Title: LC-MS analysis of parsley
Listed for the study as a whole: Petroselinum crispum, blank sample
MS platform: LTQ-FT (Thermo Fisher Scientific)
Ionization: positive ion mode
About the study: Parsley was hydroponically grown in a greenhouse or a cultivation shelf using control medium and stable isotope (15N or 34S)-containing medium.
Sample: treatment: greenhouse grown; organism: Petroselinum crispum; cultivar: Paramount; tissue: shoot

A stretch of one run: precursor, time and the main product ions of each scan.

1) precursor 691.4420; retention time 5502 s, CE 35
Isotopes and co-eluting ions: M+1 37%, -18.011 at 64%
Mz 253.046 Int 11
Mz 261.057 Int 7
Mz 267.023 Int 28
Mz 321.231 Int 7
Mz 337.127 Int 11
Mz 351.303 Int 20
Mz 369.404 Int 7
Mz 459.344 Int 8
Mz 461.527 Int 11
Mz 477.043 Int 12
Mz 519.376 Int 7
Mz 523.520 Int 7
Mz 529.445 Int 22
Mz 545.584 Int 8
Mz 547.378 Int 11
Mz 601.282 Int 28
Mz 603.423 Int 9
Mz 617.514 Int 11
Mz 631.473 Int 23
Mz 655.308 Int 11
Mz 673.191 Int 100
Mz 673.828 Int 12

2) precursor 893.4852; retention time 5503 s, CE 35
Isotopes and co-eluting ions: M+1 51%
Mz 453.305 Int 3
Mz 519.394 Int 3
Mz 615.376 Int 36
Mz 681.357 Int 100
Mz 682.537 Int 8
Mz 731.420 Int 9

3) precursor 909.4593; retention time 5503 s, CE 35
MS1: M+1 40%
Mz 315.031 Int 10
Mz 319.262 Int 6
Mz 355.278 Int 6
Mz 424.382 Int 6
Mz 549.420 Int 7
Mz 573.106 Int 10
Mz 577.776 Int 6
Mz 579.612 Int 7
Mz 605.148 Int 16
Mz 623.052 Int 10
Mz 631.362 Int 65
Mz 645.280 Int 7
Mz 649.268 Int 12
Mz 661.061 Int 6
Mz 697.326 Int 100
Mz 747.678 Int 19
Mz 779.697 Int 8
Mz 806.453 Int 15
Mz 837.938 Int 10
Mz 851.541 Int 6
Mz 867.353 Int 6
Mz 891.383 Int 7

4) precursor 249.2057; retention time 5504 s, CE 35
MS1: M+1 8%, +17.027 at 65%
Mz 100.958 Int 4
Mz 114.920 Int 27
Mz 116.908 Int 13
Mz 172.969 Int 100
Mz 174.859 Int 9
Mz 193.100 Int 6
Mz 206.964 Int 6
Mz 231.125 Int 10

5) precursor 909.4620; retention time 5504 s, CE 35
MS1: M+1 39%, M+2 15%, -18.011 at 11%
Mz 291.314 Int 10
Mz 347.215 Int 8
Mz 369.302 Int 5
Mz 393.458 Int 13
Mz 406.944 Int 8
Mz 467.186 Int 11
Mz 473.557 Int 16
Mz 609.727 Int 5
Mz 631.111 Int 44
Mz 651.212 Int 13
Mz 659.341 Int 8
Mz 697.367 Int 100
Mz 711.201 Int 7
Mz 737.450 Int 9
Mz 745.539 Int 17
Mz 761.115 Int 11
Mz 765.596 Int 13
Mz 779.377 Int 5
Mz 847.501 Int 5
Mz 862.967 Int 7
Mz 891.139 Int 28

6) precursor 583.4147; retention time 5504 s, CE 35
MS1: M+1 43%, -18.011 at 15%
Mz 221.200 Int 13
Mz 265.301 Int 7
Mz 266.986 Int 9
Mz 333.162 Int 8
Mz 361.836 Int 7
Mz 363.262 Int 6
Mz 385.351 Int 8
Mz 386.435 Int 7
Mz 395.375 Int 6
Mz 398.444 Int 8
Mz 438.526 Int 9
Mz 463.416 Int 7
Mz 492.389 Int 19
Mz 510.344 Int 6
Mz 521.199 Int 6
Mz 535.035 Int 7
Mz 540.395 Int 6
Mz 548.492 Int 15
Mz 549.156 Int 10
Mz 565.608 Int 12
Mz 566.526 Int 100
Mz 567.316 Int 28

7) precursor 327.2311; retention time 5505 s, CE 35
Mz 97.032 Int 2
Mz 109.050 Int 2
Mz 111.065 Int 2
Mz 128.954 Int 4
Mz 141.044 Int 2
Mz 143.008 Int 4
Mz 155.132 Int 2
Mz 159.075 Int 2
Mz 169.096 Int 2
Mz 183.105 Int 2
Mz 213.183 Int 7
Mz 227.099 Int 7
Mz 249.129 Int 8
Mz 251.077 Int 2
Mz 281.236 Int 3
Mz 291.174 Int 7
Mz 309.188 Int 100

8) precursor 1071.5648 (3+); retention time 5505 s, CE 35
Mz 401.159 Int 41
Mz 598.234 Int 47
Mz 675.186 Int 68
Mz 770.252 Int 68
Mz 775.411 Int 65
Mz 878.158 Int 49
Mz 884.539 Int 44
Mz 905.034 Int 48
Mz 935.004 Int 74
Mz 1028.258 Int 43
Mz 1041.579 Int 51
Mz 1054.741 Int 52
Mz 1055.518 Int 98
Mz 1215.277 Int 100
Mz 1256.820 Int 75
Mz 1392.615 Int 43
Mz 1405.600 Int 62
Mz 1444.903 Int 87
Mz 1470.109 Int 85
Mz 1493.808 Int 85
Mz 1580.345 Int 85
Mz 1692.490 Int 98

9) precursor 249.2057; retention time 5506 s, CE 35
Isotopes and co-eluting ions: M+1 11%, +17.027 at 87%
Mz 114.911 Int 28
Mz 116.916 Int 14
Mz 159.025 Int 2
Mz 172.994 Int 100
Mz 174.819 Int 6
Mz 189.173 Int 3
Mz 193.100 Int 6
Mz 203.093 Int 2
Mz 207.090 Int 3
Mz 216.987 Int 2
Mz 230.974 Int 13

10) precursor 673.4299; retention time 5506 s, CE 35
Mz 255.093 Int 9
Mz 341.273 Int 14
Mz 345.054 Int 9
Mz 351.215 Int 10
Mz 365.363 Int 9
Mz 369.414 Int 20
Mz 385.285 Int 11
Mz 387.188 Int 28
Mz 443.303 Int 12
Mz 461.209 Int 13
Mz 473.243 Int 12
Mz 496.834 Int 10
Mz 529.352 Int 17
Mz 541.282 Int 9
Mz 569.423 Int 10
Mz 585.687 Int 14
Mz 587.394 Int 13
Mz 599.328 Int 10
Mz 619.316 Int 13
Mz 637.448 Int 42
Mz 655.355 Int 100
Mz 656.180 Int 17

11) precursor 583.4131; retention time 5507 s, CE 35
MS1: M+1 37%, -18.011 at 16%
Mz 200.206 Int 6
Mz 207.207 Int 10
Mz 220.843 Int 20
Mz 235.141 Int 5
Mz 266.977 Int 4
Mz 303.268 Int 4
Mz 358.310 Int 6
Mz 380.182 Int 7
Mz 399.333 Int 6
Mz 404.384 Int 7
Mz 424.315 Int 7
Mz 426.396 Int 5
Mz 461.387 Int 7
Mz 492.381 Int 5
Mz 509.510 Int 5
Mz 510.494 Int 13
Mz 525.419 Int 5
Mz 526.549 Int 4
Mz 542.484 Int 8
Mz 548.304 Int 7
Mz 566.446 Int 100
Mz 567.204 Int 58

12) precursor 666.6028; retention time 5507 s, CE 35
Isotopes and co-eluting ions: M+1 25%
Mz 295.270 Int 14
Mz 337.417 Int 18
Mz 375.339 Int 18
Mz 378.089 Int 19
Mz 394.831 Int 14
Mz 417.327 Int 14
Mz 434.196 Int 24
Mz 491.534 Int 17
Mz 493.655 Int 12
Mz 501.490 Int 11
Mz 506.523 Int 15
Mz 508.059 Int 11
Mz 552.414 Int 17
Mz 566.207 Int 17
Mz 577.876 Int 15
Mz 592.399 Int 16
Mz 606.720 Int 17
Mz 610.443 Int 19
Mz 627.061 Int 14
Mz 630.565 Int 29
Mz 631.553 Int 19
Mz 648.337 Int 100

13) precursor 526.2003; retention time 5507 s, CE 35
Mz 191.245 Int 17
Mz 239.242 Int 17
Mz 252.267 Int 13
Mz 266.201 Int 27
Mz 322.931 Int 35
Mz 327.002 Int 33
Mz 340.321 Int 23
Mz 357.959 Int 28
Mz 359.350 Int 15
Mz 365.057 Int 26
Mz 368.193 Int 17
Mz 379.207 Int 18
Mz 423.696 Int 41
Mz 446.290 Int 38
Mz 451.992 Int 14
Mz 466.430 Int 50
Mz 478.347 Int 31
Mz 489.186 Int 39
Mz 498.197 Int 34
Mz 507.260 Int 23
Mz 508.267 Int 100
Mz 509.219 Int 25

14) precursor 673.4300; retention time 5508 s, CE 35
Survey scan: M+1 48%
Mz 269.289 Int 17
Mz 293.172 Int 17
Mz 309.139 Int 9
Mz 315.204 Int 7
Mz 339.216 Int 7
Mz 369.247 Int 24
Mz 375.296 Int 9
Mz 387.407 Int 13
Mz 395.244 Int 33
Mz 403.314 Int 9
Mz 407.252 Int 7
Mz 443.344 Int 14
Mz 461.028 Int 18
Mz 581.386 Int 10
Mz 583.263 Int 7
Mz 587.260 Int 9
Mz 595.463 Int 6
Mz 619.676 Int 7
Mz 629.254 Int 13
Mz 637.467 Int 36
Mz 655.406 Int 100
Mz 656.193 Int 13

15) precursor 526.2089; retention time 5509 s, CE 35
Mz 255.313 Int 19
Mz 272.838 Int 25
Mz 307.004 Int 20
Mz 353.186 Int 30
Mz 354.249 Int 25
Mz 357.171 Int 35
Mz 366.332 Int 20
Mz 369.038 Int 22
Mz 406.105 Int 20
Mz 410.482 Int 18
Mz 432.226 Int 24
Mz 437.347 Int 38
Mz 451.372 Int 20
Mz 455.308 Int 26
Mz 466.242 Int 26
Mz 467.243 Int 31
Mz 478.464 Int 23
Mz 494.556 Int 32
Mz 506.652 Int 31
Mz 507.340 Int 100
Mz 508.449 Int 61
Mz 509.411 Int 29

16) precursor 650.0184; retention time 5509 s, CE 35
Mz 222.022 Int 20
Mz 329.174 Int 24
Mz 445.362 Int 26
Mz 457.914 Int 32
Mz 459.290 Int 19
Mz 461.256 Int 25
Mz 487.406 Int 21
Mz 494.273 Int 24
Mz 495.215 Int 19
Mz 517.491 Int 19
Mz 519.393 Int 26
Mz 535.485 Int 18
Mz 537.213 Int 41
Mz 561.291 Int 24
Mz 575.069 Int 17
Mz 589.349 Int 20
Mz 591.433 Int 28
Mz 593.481 Int 20
Mz 613.536 Int 37
Mz 615.307 Int 37
Mz 631.369 Int 100
Mz 632.410 Int 44

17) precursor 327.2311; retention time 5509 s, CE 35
Mz 129.031 Int 5
Mz 130.945 Int 2
Mz 142.908 Int 3
Mz 155.035 Int 3
Mz 156.913 Int 2
Mz 169.083 Int 2
Mz 171.211 Int 2
Mz 183.104 Int 2
Mz 199.082 Int 3
Mz 213.066 Int 5
Mz 214.899 Int 2
Mz 227.067 Int 6
Mz 249.282 Int 8
Mz 250.961 Int 3
Mz 267.209 Int 2
Mz 281.306 Int 4
Mz 285.164 Int 2
Mz 291.293 Int 6
Mz 309.192 Int 100

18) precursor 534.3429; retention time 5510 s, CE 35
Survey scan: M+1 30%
Mz 248.283 Int 20
Mz 252.996 Int 27
Mz 266.974 Int 13
Mz 271.150 Int 15
Mz 274.164 Int 31
Mz 288.020 Int 11
Mz 295.895 Int 11
Mz 301.269 Int 26
Mz 312.333 Int 35
Mz 329.658 Int 20
Mz 343.190 Int 16
Mz 449.279 Int 13
Mz 460.270 Int 20
Mz 474.505 Int 17
Mz 475.523 Int 29
Mz 476.819 Int 18
Mz 481.222 Int 16
Mz 485.485 Int 23
Mz 502.341 Int 19
Mz 516.160 Int 100
Mz 517.218 Int 93
Mz 519.597 Int 17

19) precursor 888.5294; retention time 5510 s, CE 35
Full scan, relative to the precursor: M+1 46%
Mz 413.137 Int 3
Mz 419.304 Int 2
Mz 437.462 Int 7
Mz 493.410 Int 3
Mz 511.496 Int 12
Mz 529.383 Int 100
Mz 545.740 Int 2
Mz 637.493 Int 13
Mz 655.278 Int 5
Mz 673.449 Int 62
Mz 690.826 Int 3
Mz 691.444 Int 8
Mz 835.668 Int 4

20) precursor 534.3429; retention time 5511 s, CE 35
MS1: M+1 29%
Mz 195.035 Int 7
Mz 209.128 Int 16
Mz 228.030 Int 10
Mz 250.150 Int 13
Mz 293.005 Int 6
Mz 301.211 Int 7
Mz 312.368 Int 11
Mz 320.049 Int 17
Mz 343.380 Int 12
Mz 353.299 Int 8
Mz 388.187 Int 6
Mz 402.701 Int 8
Mz 423.156 Int 8
Mz 450.942 Int 6
Mz 462.494 Int 11
Mz 471.357 Int 7
Mz 476.467 Int 11
Mz 481.315 Int 7
Mz 496.034 Int 9
Mz 498.237 Int 7
Mz 516.436 Int 100
Mz 517.624 Int 11

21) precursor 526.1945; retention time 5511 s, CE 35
Mz 197.984 Int 17
Mz 254.964 Int 17
Mz 268.249 Int 19
Mz 273.084 Int 13
Mz 280.140 Int 22
Mz 295.046 Int 15
Mz 323.174 Int 16
Mz 328.244 Int 14
Mz 335.325 Int 19
Mz 346.355 Int 22
Mz 352.334 Int 15
Mz 365.341 Int 12
Mz 380.205 Int 14
Mz 416.245 Int 14
Mz 431.793 Int 19
Mz 437.457 Int 19
Mz 449.422 Int 26
Mz 455.465 Int 14
Mz 466.108 Int 65
Mz 477.425 Int 19
Mz 480.383 Int 13
Mz 507.966 Int 100

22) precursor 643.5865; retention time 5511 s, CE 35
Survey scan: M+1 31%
Mz 279.099 Int 17
Mz 283.219 Int 18
Mz 311.156 Int 14
Mz 355.211 Int 13
Mz 369.076 Int 14
Mz 378.776 Int 25
Mz 441.009 Int 34
Mz 446.278 Int 16
Mz 471.323 Int 16
Mz 495.434 Int 20
Mz 511.448 Int 21
Mz 513.162 Int 28
Mz 541.365 Int 13
Mz 557.225 Int 13
Mz 558.364 Int 13
Mz 583.188 Int 56
Mz 585.385 Int 24
Mz 597.360 Int 17
Mz 599.888 Int 29
Mz 611.453 Int 23
Mz 613.807 Int 16
Mz 625.415 Int 100

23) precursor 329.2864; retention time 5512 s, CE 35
Mz 95.088 Int 3
Mz 97.077 Int 2
Mz 98.944 Int 2
Mz 145.094 Int 3
Mz 156.972 Int 3
Mz 185.124 Int 2
Mz 199.228 Int 4
Mz 215.091 Int 3
Mz 229.003 Int 2
Mz 239.120 Int 2
Mz 248.989 Int 2
Mz 251.029 Int 8
Mz 253.019 Int 20
Mz 255.143 Int 14
Mz 269.247 Int 4
Mz 271.280 Int 2
Mz 283.097 Int 8
Mz 288.141 Int 2
Mz 293.359 Int 10
Mz 297.303 Int 6
Mz 299.125 Int 2
Mz 311.232 Int 100

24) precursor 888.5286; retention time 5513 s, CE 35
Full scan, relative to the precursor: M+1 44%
Mz 285.073 Int 2
Mz 335.371 Int 2
Mz 419.424 Int 3
Mz 493.408 Int 3
Mz 511.501 Int 15
Mz 529.404 Int 100
Mz 547.279 Int 3
Mz 655.561 Int 8
Mz 672.960 Int 14
Mz 673.561 Int 42
Mz 690.958 Int 7
Mz 691.593 Int 9
Mz 835.312 Int 6
Mz 851.262 Int 2
Mz 852.495 Int 6

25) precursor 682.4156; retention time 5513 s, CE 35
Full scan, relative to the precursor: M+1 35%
Mz 253.225 Int 5
Mz 276.255 Int 7
Mz 286.275 Int 5
Mz 301.225 Int 31
Mz 302.257 Int 43
Mz 307.218 Int 6
Mz 345.268 Int 8
Mz 392.454 Int 6
Mz 416.461 Int 6
Mz 445.387 Int 6
Mz 485.345 Int 100
Mz 487.281 Int 5
Mz 502.009 Int 7
Mz 503.483 Int 14
Mz 549.987 Int 47
Mz 571.965 Int 5
Mz 585.138 Int 4
Mz 592.115 Int 7
Mz 631.576 Int 4
Mz 646.818 Int 34
Mz 664.020 Int 14
Mz 665.137 Int 13

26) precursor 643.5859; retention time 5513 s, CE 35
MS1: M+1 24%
Mz 229.089 Int 36
Mz 267.121 Int 41
Mz 311.262 Int 44
Mz 313.344 Int 33
Mz 339.260 Int 22
Mz 343.219 Int 26
Mz 381.390 Int 26
Mz 385.090 Int 21
Mz 408.258 Int 22
Mz 434.677 Int 31
Mz 437.443 Int 44
Mz 455.810 Int 33
Mz 466.186 Int 23
Mz 499.546 Int 52
Mz 513.162 Int 86
Mz 527.426 Int 32
Mz 585.607 Int 43
Mz 599.560 Int 22
Mz 608.664 Int 26
Mz 615.698 Int 30
Mz 625.395 Int 100
Mz 627.019 Int 22

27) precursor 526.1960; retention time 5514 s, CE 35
Mz 255.155 Int 33
Mz 278.875 Int 18
Mz 294.303 Int 26
Mz 308.344 Int 25
Mz 309.063 Int 22
Mz 327.177 Int 57
Mz 343.291 Int 28
Mz 357.380 Int 21
Mz 372.111 Int 49
Mz 379.097 Int 33
Mz 382.137 Int 20
Mz 393.301 Int 34
Mz 397.313 Int 24
Mz 408.481 Int 18
Mz 437.859 Int 44
Mz 462.753 Int 18
Mz 465.341 Int 44
Mz 466.312 Int 44
Mz 487.570 Int 22
Mz 506.990 Int 67
Mz 508.591 Int 100
Mz 509.317 Int 100

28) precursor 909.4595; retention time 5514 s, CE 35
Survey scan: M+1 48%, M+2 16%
Mz 380.229 Int 3
Mz 403.299 Int 5
Mz 428.923 Int 3
Mz 436.072 Int 6
Mz 443.361 Int 4
Mz 507.099 Int 9
Mz 542.146 Int 5
Mz 562.681 Int 10
Mz 578.717 Int 3
Mz 615.780 Int 7
Mz 624.697 Int 6
Mz 631.301 Int 20
Mz 632.515 Int 44
Mz 697.450 Int 15
Mz 698.348 Int 100
Mz 738.376 Int 8
Mz 746.142 Int 5
Mz 747.143 Int 11
Mz 748.471 Int 5
Mz 779.759 Int 11
Mz 836.475 Int 5
Mz 891.857 Int 4

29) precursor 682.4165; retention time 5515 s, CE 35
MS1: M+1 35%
Mz 210.159 Int 7
Mz 211.143 Int 6
Mz 301.117 Int 24
Mz 302.098 Int 51
Mz 307.177 Int 12
Mz 464.278 Int 7
Mz 467.501 Int 16
Mz 485.270 Int 100
Mz 496.365 Int 6
Mz 502.686 Int 9
Mz 503.288 Int 9
Mz 520.397 Int 11
Mz 532.030 Int 8
Mz 535.587 Int 7
Mz 550.214 Int 33
Mz 591.569 Int 8
Mz 596.174 Int 11
Mz 608.027 Int 10
Mz 629.537 Int 9
Mz 647.424 Int 6
Mz 664.048 Int 19
Mz 664.787 Int 9

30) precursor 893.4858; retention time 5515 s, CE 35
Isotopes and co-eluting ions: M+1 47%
Mz 406.402 Int 2
Mz 453.273 Int 3
Mz 519.344 Int 4
Mz 615.306 Int 18
Mz 616.364 Int 30
Mz 681.395 Int 39
Mz 682.435 Int 100
Mz 683.387 Int 3
Mz 731.580 Int 3
Mz 732.543 Int 14

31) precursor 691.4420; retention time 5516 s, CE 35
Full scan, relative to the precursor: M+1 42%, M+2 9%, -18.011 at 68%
Mz 269.216 Int 16
Mz 336.316 Int 17
Mz 349.170 Int 19
Mz 354.031 Int 26
Mz 358.238 Int 29
Mz 362.199 Int 20
Mz 426.034 Int 21
Mz 512.686 Int 26
Mz 520.554 Int 16
Mz 529.296 Int 28
Mz 530.595 Int 74
Mz 548.543 Int 23
Mz 560.273 Int 15
Mz 601.892 Int 20
Mz 629.581 Int 28
Mz 631.630 Int 32
Mz 638.226 Int 52
Mz 656.242 Int 56
Mz 659.670 Int 39
Mz 660.994 Int 29
Mz 673.749 Int 54
Mz 674.619 Int 100

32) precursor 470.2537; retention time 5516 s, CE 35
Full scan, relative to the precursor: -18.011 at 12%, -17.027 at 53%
Mz 161.005 Int 26
Mz 180.937 Int 45
Mz 252.261 Int 21
Mz 254.319 Int 16
Mz 267.930 Int 30
Mz 291.177 Int 32
Mz 304.084 Int 23
Mz 309.931 Int 55
Mz 329.367 Int 26
Mz 336.103 Int 71
Mz 368.234 Int 28
Mz 376.304 Int 16
Mz 390.241 Int 34
Mz 399.351 Int 100
Mz 412.266 Int 16
Mz 421.348 Int 21
Mz 424.071 Int 44
Mz 434.478 Int 80
Mz 439.172 Int 98
Mz 451.206 Int 75
Mz 456.451 Int 66

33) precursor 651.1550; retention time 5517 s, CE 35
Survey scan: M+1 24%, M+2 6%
Mz 271.145 Int 100
Mz 433.099 Int 6
Mz 475.137 Int 4
Mz 519.115 Int 68
Mz 565.040 Int 6
Mz 632.588 Int 3

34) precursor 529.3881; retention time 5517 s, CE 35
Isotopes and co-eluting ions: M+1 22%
Mz 159.143 Int 10
Mz 161.178 Int 6
Mz 177.213 Int 8
Mz 194.973 Int 9
Mz 261.288 Int 9
Mz 309.277 Int 8
Mz 315.314 Int 11
Mz 317.389 Int 8
Mz 341.304 Int 6
Mz 379.300 Int 7
Mz 395.280 Int 12
Mz 403.394 Int 9
Mz 419.461 Int 25
Mz 437.305 Int 80
Mz 447.549 Int 10
Mz 455.435 Int 23
Mz 473.383 Int 19
Mz 475.471 Int 8
Mz 483.428 Int 6
Mz 493.320 Int 14
Mz 511.312 Int 100
Mz 512.348 Int 10

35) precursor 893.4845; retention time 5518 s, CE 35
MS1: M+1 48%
Mz 454.266 Int 4
Mz 520.449 Int 4
Mz 615.333 Int 20
Mz 616.367 Int 30
Mz 681.382 Int 44
Mz 682.436 Int 100
Mz 683.427 Int 2
Mz 732.529 Int 15

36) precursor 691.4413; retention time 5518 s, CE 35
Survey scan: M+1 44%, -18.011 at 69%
Mz 223.159 Int 12
Mz 259.252 Int 11
Mz 267.099 Int 12
Mz 278.897 Int 12
Mz 352.228 Int 15
Mz 359.189 Int 13
Mz 369.333 Int 15
Mz 395.220 Int 14
Mz 413.388 Int 13
Mz 444.323 Int 13
Mz 523.506 Int 13
Mz 529.178 Int 11
Mz 530.509 Int 53
Mz 542.259 Int 12
Mz 560.445 Int 11
Mz 561.169 Int 11
Mz 620.397 Int 13
Mz 626.206 Int 18
Mz 632.442 Int 35
Mz 656.590 Int 18
Mz 673.492 Int 25
Mz 674.486 Int 100

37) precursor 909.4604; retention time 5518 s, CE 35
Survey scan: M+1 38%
Mz 332.096 Int 12
Mz 368.112 Int 15
Mz 456.308 Int 9
Mz 533.417 Int 15
Mz 538.454 Int 38
Mz 552.364 Int 16
Mz 559.629 Int 28
Mz 576.321 Int 8
Mz 610.174 Int 23
Mz 631.399 Int 23
Mz 632.473 Int 30
Mz 697.069 Int 23
Mz 698.351 Int 100
Mz 707.381 Int 12
Mz 718.557 Int 18
Mz 720.498 Int 7
Mz 730.565 Int 12
Mz 748.575 Int 29
Mz 769.079 Int 11
Mz 801.350 Int 7
Mz 807.248 Int 11
Mz 891.225 Int 24

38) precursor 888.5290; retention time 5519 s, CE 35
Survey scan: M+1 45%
Mz 357.414 Int 11
Mz 501.418 Int 9
Mz 512.269 Int 21
Mz 529.633 Int 42
Mz 530.522 Int 100
Mz 541.335 Int 15
Mz 545.442 Int 10
Mz 558.021 Int 9
Mz 620.330 Int 8
Mz 633.173 Int 10
Mz 634.692 Int 11
Mz 638.457 Int 14
Mz 659.447 Int 15
Mz 673.505 Int 18
Mz 674.456 Int 76
Mz 706.946 Int 21
Mz 719.451 Int 11
Mz 735.396 Int 8
Mz 759.492 Int 9
Mz 853.596 Int 11
Mz 857.145 Int 11
Mz 871.237 Int 14

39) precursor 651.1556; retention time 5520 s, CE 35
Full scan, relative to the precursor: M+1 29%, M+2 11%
Mz 271.092 Int 100
Mz 433.018 Int 7
Mz 475.138 Int 3
Mz 501.192 Int 2
Mz 519.146 Int 64
Mz 565.127 Int 7

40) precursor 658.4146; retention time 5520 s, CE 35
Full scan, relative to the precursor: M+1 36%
Mz 199.084 Int 3
Mz 201.216 Int 3
Mz 298.923 Int 2
Mz 305.327 Int 2
Mz 335.389 Int 16
Mz 407.334 Int 6
Mz 421.029 Int 2
Mz 443.368 Int 9
Mz 461.387 Int 100
Mz 479.300 Int 38
Mz 517.592 Int 2
Mz 535.393 Int 2
Mz 543.028 Int 2
Mz 558.262 Int 2
Mz 587.439 Int 2
Mz 605.017 Int 2
Mz 605.891 Int 3
Mz 621.368 Int 2
Mz 623.420 Int 4
Mz 639.660 Int 6
Mz 640.561 Int 11

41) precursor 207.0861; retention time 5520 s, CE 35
Mz 68.993 Int 6
Mz 83.038 Int 4
Mz 88.966 Int 20
Mz 111.015 Int 11
Mz 119.062 Int 3
Mz 123.080 Int 4
Mz 128.941 Int 30
Mz 133.058 Int 49
Mz 145.050 Int 30
Mz 146.872 Int 22
Mz 148.997 Int 5
Mz 150.964 Int 89
Mz 161.099 Int 3
Mz 163.054 Int 3
Mz 164.997 Int 5
Mz 165.924 Int 3
Mz 175.147 Int 3
Mz 176.141 Int 16
Mz 177.062 Int 6
Mz 179.130 Int 7
Mz 189.029 Int 100
Mz 192.189 Int 5

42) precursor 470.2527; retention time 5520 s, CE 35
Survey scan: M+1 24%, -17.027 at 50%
Mz 184.816 Int 18
Mz 233.114 Int 19
Mz 239.933 Int 26
Mz 254.145 Int 12
Mz 265.076 Int 12
Mz 266.055 Int 18
Mz 275.081 Int 17
Mz 338.406 Int 11
Mz 343.062 Int 21
Mz 380.141 Int 15
Mz 382.369 Int 14
Mz 389.398 Int 17
Mz 397.040 Int 32
Mz 406.309 Int 11
Mz 410.143 Int 19
Mz 411.325 Int 18
Mz 426.034 Int 11
Mz 427.325 Int 14
Mz 433.712 Int 14
Mz 435.158 Int 15
Mz 451.486 Int 45
Mz 452.506 Int 100

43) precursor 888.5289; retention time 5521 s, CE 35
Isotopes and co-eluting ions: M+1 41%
Mz 354.016 Int 10
Mz 369.302 Int 8
Mz 529.533 Int 50
Mz 530.491 Int 100
Mz 531.400 Int 8
Mz 548.427 Int 8
Mz 571.233 Int 11
Mz 581.243 Int 9
Mz 626.185 Int 15
Mz 632.743 Int 9
Mz 638.722 Int 15
Mz 657.493 Int 12
Mz 659.555 Int 11
Mz 673.695 Int 47
Mz 674.469 Int 70
Mz 691.391 Int 10
Mz 726.245 Int 14
Mz 760.994 Int 11
Mz 801.562 Int 8
Mz 845.769 Int 10
Mz 853.438 Int 12
Mz 871.355 Int 12

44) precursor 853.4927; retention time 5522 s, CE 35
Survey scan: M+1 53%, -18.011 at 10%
Mz 267.256 Int 44
Mz 312.980 Int 28
Mz 396.154 Int 35
Mz 481.074 Int 30
Mz 515.669 Int 29
Mz 541.246 Int 65
Mz 545.357 Int 100
Mz 547.266 Int 28
Mz 568.392 Int 73
Mz 623.530 Int 48
Mz 651.515 Int 33
Mz 656.317 Int 39
Mz 663.130 Int 27
Mz 665.484 Int 29
Mz 681.482 Int 29
Mz 695.645 Int 49
Mz 753.450 Int 51
Mz 779.152 Int 31
Mz 782.503 Int 68
Mz 795.590 Int 34
Mz 807.088 Int 38
Mz 835.528 Int 45

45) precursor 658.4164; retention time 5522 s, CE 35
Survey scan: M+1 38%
Mz 201.156 Int 2
Mz 234.199 Int 2
Mz 335.368 Int 17
Mz 361.294 Int 3
Mz 389.260 Int 4
Mz 442.102 Int 3
Mz 443.349 Int 11
Mz 461.393 Int 100
Mz 468.375 Int 2
Mz 479.364 Int 51
Mz 538.603 Int 3
Mz 565.312 Int 2
Mz 585.485 Int 5
Mz 596.826 Int 3
Mz 598.444 Int 3
Mz 605.358 Int 8
Mz 613.952 Int 2
Mz 623.100 Int 6
Mz 625.570 Int 3
Mz 639.672 Int 5
Mz 640.453 Int 13
Mz 641.301 Int 11

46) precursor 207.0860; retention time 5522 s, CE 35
Mz 68.969 Int 4
Mz 80.989 Int 3
Mz 83.006 Int 4
Mz 88.994 Int 21
Mz 99.000 Int 3
Mz 106.944 Int 2
Mz 110.923 Int 8
Mz 123.029 Int 9
Mz 128.895 Int 22
Mz 133.035 Int 51
Mz 137.029 Int 2
Mz 144.976 Int 24
Mz 146.876 Int 19
Mz 149.089 Int 9
Mz 150.888 Int 100
Mz 161.062 Int 5
Mz 174.938 Int 4
Mz 176.067 Int 16
Mz 177.037 Int 6
Mz 179.043 Int 8
Mz 188.992 Int 90
Mz 192.222 Int 5

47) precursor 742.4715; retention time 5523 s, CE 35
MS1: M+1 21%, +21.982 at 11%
Mz 289.030 Int 30
Mz 335.122 Int 19
Mz 353.207 Int 12
Mz 394.723 Int 13
Mz 404.288 Int 19
Mz 469.817 Int 34
Mz 479.400 Int 29
Mz 533.319 Int 20
Mz 541.137 Int 22
Mz 545.724 Int 22
Mz 553.205 Int 29
Mz 560.167 Int 18
Mz 569.331 Int 16
Mz 581.263 Int 28
Mz 644.642 Int 15
Mz 657.887 Int 15
Mz 675.034 Int 22
Mz 683.658 Int 16
Mz 689.415 Int 30
Mz 706.857 Int 69
Mz 724.419 Int 100
Mz 725.362 Int 37

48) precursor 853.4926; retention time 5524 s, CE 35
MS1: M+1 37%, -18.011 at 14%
Mz 375.799 Int 23
Mz 381.365 Int 29
Mz 407.148 Int 29
Mz 433.107 Int 23
Mz 441.111 Int 44
Mz 577.935 Int 26
Mz 599.655 Int 100
Mz 655.584 Int 33
Mz 656.553 Int 35
Mz 657.320 Int 24
Mz 662.794 Int 24
Mz 681.442 Int 42
Mz 691.318 Int 31
Mz 737.631 Int 45
Mz 749.696 Int 54
Mz 779.551 Int 22
Mz 811.263 Int 25
Mz 811.874 Int 26
Mz 818.565 Int 29
Mz 821.647 Int 47
Mz 823.058 Int 37
Mz 835.353 Int 78

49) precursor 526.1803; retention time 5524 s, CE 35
Mz 157.032 Int 19
Mz 175.051 Int 24
Mz 229.176 Int 20
Mz 293.036 Int 28
Mz 295.990 Int 46
Mz 301.161 Int 25
Mz 326.123 Int 25
Mz 336.390 Int 43
Mz 353.169 Int 57
Mz 359.033 Int 26
Mz 382.345 Int 19
Mz 394.348 Int 23
Mz 420.418 Int 18
Mz 422.248 Int 25
Mz 433.298 Int 60
Mz 463.469 Int 56
Mz 477.064 Int 23
Mz 478.769 Int 22
Mz 490.902 Int 51
Mz 497.116 Int 19
Mz 507.316 Int 44
Mz 508.433 Int 100

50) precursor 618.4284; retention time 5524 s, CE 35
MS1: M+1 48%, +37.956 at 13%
Mz 197.114 Int 25
Mz 211.130 Int 32
Mz 239.303 Int 24
Mz 271.193 Int 22
Mz 282.207 Int 37
Mz 282.895 Int 34
Mz 307.383 Int 26
Mz 323.062 Int 22
Mz 361.837 Int 25
Mz 383.235 Int 21
Mz 406.373 Int 21
Mz 414.318 Int 26
Mz 428.358 Int 26
Mz 435.473 Int 24
Mz 437.279 Int 39
Mz 490.279 Int 46
Mz 516.380 Int 29
Mz 528.242 Int 24
Mz 564.617 Int 37
Mz 582.056 Int 61
Mz 582.801 Int 83
Mz 600.323 Int 100

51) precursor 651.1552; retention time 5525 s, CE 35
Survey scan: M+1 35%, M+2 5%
Mz 271.104 Int 100
Mz 272.137 Int 87
Mz 365.234 Int 2
Mz 405.296 Int 2
Mz 410.316 Int 2
Mz 433.034 Int 4
Mz 434.052 Int 6
Mz 476.079 Int 4
Mz 477.076 Int 2
Mz 519.104 Int 22
Mz 520.195 Int 89
Mz 523.609 Int 3
Mz 533.639 Int 2
Mz 535.380 Int 3
Mz 551.453 Int 3
Mz 566.222 Int 8
Mz 591.564 Int 4
Mz 633.642 Int 12
Mz 634.550 Int 4

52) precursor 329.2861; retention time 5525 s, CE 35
Mz 125.161 Int 4
Mz 136.998 Int 5
Mz 145.137 Int 3
Mz 174.862 Int 4
Mz 176.854 Int 3
Mz 181.004 Int 5
Mz 183.048 Int 8
Mz 197.242 Int 3
Mz 201.184 Int 3
Mz 223.110 Int 4
Mz 229.111 Int 5
Mz 250.957 Int 15
Mz 252.938 Int 26
Mz 255.109 Int 10
Mz 271.244 Int 6
Mz 273.243 Int 3
Mz 275.044 Int 3
Mz 293.295 Int 5
Mz 297.181 Int 8
Mz 301.350 Int 4
Mz 310.700 Int 8
Mz 311.301 Int 100

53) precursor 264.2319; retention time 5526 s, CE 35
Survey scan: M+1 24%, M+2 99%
Mz 95.045 Int 16
Mz 123.096 Int 36
Mz 136.183 Int 12
Mz 147.963 Int 8
Mz 149.079 Int 44
Mz 172.168 Int 42
Mz 176.014 Int 9
Mz 179.178 Int 8
Mz 180.081 Int 15
Mz 189.118 Int 19
Mz 200.120 Int 7
Mz 206.218 Int 28
Mz 208.248 Int 9
Mz 217.961 Int 19
Mz 222.118 Int 37
Mz 223.274 Int 20
Mz 228.186 Int 10
Mz 233.115 Int 19
Mz 233.965 Int 10
Mz 236.277 Int 26
Mz 246.220 Int 100
Mz 249.240 Int 16

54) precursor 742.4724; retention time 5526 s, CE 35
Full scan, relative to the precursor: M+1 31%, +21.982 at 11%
Mz 222.894 Int 12
Mz 333.333 Int 34
Mz 375.272 Int 22
Mz 384.028 Int 17
Mz 462.059 Int 25
Mz 478.359 Int 23
Mz 505.613 Int 17
Mz 510.317 Int 11
Mz 527.185 Int 12
Mz 545.359 Int 21
Mz 574.290 Int 15
Mz 578.426 Int 46
Mz 579.635 Int 17
Mz 592.789 Int 11
Mz 615.670 Int 11
Mz 641.662 Int 11
Mz 644.741 Int 13
Mz 666.564 Int 16
Mz 701.778 Int 37
Mz 706.094 Int 11
Mz 707.519 Int 14
Mz 724.216 Int 100

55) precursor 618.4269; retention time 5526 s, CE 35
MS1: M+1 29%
Mz 190.962 Int 27
Mz 219.160 Int 24
Mz 222.211 Int 24
Mz 233.185 Int 32
Mz 253.185 Int 28
Mz 285.187 Int 28
Mz 315.961 Int 25
Mz 360.294 Int 26
Mz 383.119 Int 26
Mz 396.408 Int 27
Mz 414.243 Int 27
Mz 427.053 Int 27
Mz 428.322 Int 35
Mz 526.502 Int 24
Mz 560.706 Int 28
Mz 564.762 Int 65
Mz 567.633 Int 22
Mz 572.235 Int 22
Mz 573.838 Int 38
Mz 582.392 Int 100
Mz 600.333 Int 88
Mz 601.353 Int 23

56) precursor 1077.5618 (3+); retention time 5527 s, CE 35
Mz 350.214 Int 24
Mz 525.485 Int 26
Mz 598.520 Int 22
Mz 790.111 Int 100
Mz 884.427 Int 56
Mz 954.503 Int 72
Mz 976.208 Int 22
Mz 985.292 Int 50
Mz 987.925 Int 29
Mz 991.248 Int 66
Mz 1018.580 Int 65
Mz 1059.703 Int 30
Mz 1126.768 Int 83
Mz 1211.816 Int 24
Mz 1231.059 Int 44
Mz 1231.890 Int 41
Mz 1361.862 Int 54
Mz 1362.547 Int 22
Mz 1396.347 Int 48
Mz 1405.552 Int 26
Mz 1407.661 Int 32
Mz 1837.404 Int 50

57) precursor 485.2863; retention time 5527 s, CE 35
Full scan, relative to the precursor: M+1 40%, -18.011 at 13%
Mz 161.106 Int 14
Mz 187.223 Int 10
Mz 215.039 Int 15
Mz 230.263 Int 13
Mz 233.161 Int 19
Mz 277.286 Int 30
Mz 308.882 Int 15
Mz 311.069 Int 19
Mz 313.270 Int 30
Mz 325.256 Int 16
Mz 337.247 Int 13
Mz 345.158 Int 13
Mz 355.317 Int 14
Mz 369.224 Int 11
Mz 383.294 Int 14
Mz 387.228 Int 11
Mz 393.224 Int 24
Mz 397.408 Int 20
Mz 411.413 Int 26
Mz 427.373 Int 37
Mz 457.408 Int 15
Mz 467.291 Int 100

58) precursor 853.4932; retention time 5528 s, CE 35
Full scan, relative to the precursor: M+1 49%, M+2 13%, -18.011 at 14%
Mz 257.286 Int 100
Mz 294.227 Int 25
Mz 336.279 Int 35
Mz 345.132 Int 28
Mz 370.887 Int 36
Mz 522.387 Int 59
Mz 527.394 Int 28
Mz 528.274 Int 36
Mz 558.646 Int 31
Mz 586.282 Int 57
Mz 624.546 Int 23
Mz 655.550 Int 25
Mz 656.614 Int 46
Mz 679.875 Int 22
Mz 691.299 Int 42
Mz 735.918 Int 25
Mz 737.313 Int 25
Mz 759.323 Int 28
Mz 794.318 Int 26
Mz 798.000 Int 79
Mz 808.439 Int 26
Mz 836.750 Int 96

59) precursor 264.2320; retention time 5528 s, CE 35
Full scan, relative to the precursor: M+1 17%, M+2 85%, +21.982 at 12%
Mz 95.057 Int 7
Mz 109.149 Int 10
Mz 113.116 Int 4
Mz 121.085 Int 8
Mz 129.068 Int 4
Mz 138.103 Int 9
Mz 149.046 Int 27
Mz 159.139 Int 4
Mz 172.160 Int 5
Mz 174.929 Int 3
Mz 176.153 Int 7
Mz 180.185 Int 10
Mz 189.242 Int 10
Mz 205.171 Int 100
Mz 206.183 Int 23
Mz 210.884 Int 3
Mz 222.245 Int 6
Mz 236.067 Int 23
Mz 244.141 Int 5
Mz 246.153 Int 36
Mz 247.128 Int 16
Mz 249.106 Int 3

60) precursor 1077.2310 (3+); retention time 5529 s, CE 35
Mz 353.376 Int 39
Mz 395.153 Int 24
Mz 463.301 Int 46
Mz 588.376 Int 100
Mz 676.440 Int 24
Mz 705.310 Int 22
Mz 755.206 Int 25
Mz 814.767 Int 29
Mz 857.018 Int 68
Mz 864.047 Int 30
Mz 886.343 Int 33
Mz 911.317 Int 40
Mz 927.700 Int 42
Mz 942.315 Int 30
Mz 981.562 Int 35
Mz 984.740 Int 50
Mz 1047.292 Int 39
Mz 1055.837 Int 64
Mz 1058.314 Int 40
Mz 1118.279 Int 42
Mz 1362.435 Int 29
Mz 1390.042 Int 86

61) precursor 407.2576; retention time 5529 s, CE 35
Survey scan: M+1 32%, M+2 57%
Mz 155.170 Int 14
Mz 181.132 Int 25
Mz 185.104 Int 16
Mz 211.205 Int 36
Mz 221.209 Int 16
Mz 233.270 Int 23
Mz 235.044 Int 24
Mz 239.139 Int 72
Mz 275.101 Int 16
Mz 277.263 Int 15
Mz 298.167 Int 25
Mz 299.336 Int 17
Mz 301.316 Int 15
Mz 307.314 Int 19
Mz 319.206 Int 15
Mz 331.345 Int 19
Mz 347.343 Int 20
Mz 349.148 Int 85
Mz 363.243 Int 16
Mz 365.275 Int 21
Mz 379.311 Int 17
Mz 389.057 Int 100

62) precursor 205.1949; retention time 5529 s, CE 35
Mz 80.971 Int 7
Mz 94.911 Int 32
Mz 97.053 Int 3
Mz 107.102 Int 10
Mz 108.981 Int 45
Mz 111.028 Int 3
Mz 120.976 Int 43
Mz 123.076 Int 20
Mz 135.063 Int 55
Mz 137.099 Int 2
Mz 144.974 Int 3
Mz 149.069 Int 100
Mz 163.143 Int 22
Mz 177.133 Int 7
Mz 187.023 Int 4

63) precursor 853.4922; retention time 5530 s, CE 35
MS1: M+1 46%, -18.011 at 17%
Mz 400.282 Int 50
Mz 455.461 Int 43
Mz 468.271 Int 40
Mz 476.362 Int 49
Mz 479.240 Int 37
Mz 487.427 Int 95
Mz 505.742 Int 34
Mz 533.992 Int 53
Mz 540.154 Int 32
Mz 592.501 Int 57
Mz 610.190 Int 42
Mz 645.353 Int 49
Mz 652.337 Int 41
Mz 666.171 Int 44
Mz 711.013 Int 32
Mz 722.379 Int 40
Mz 724.255 Int 32
Mz 769.238 Int 40
Mz 780.003 Int 39
Mz 794.616 Int 42
Mz 818.988 Int 100
Mz 836.536 Int 65
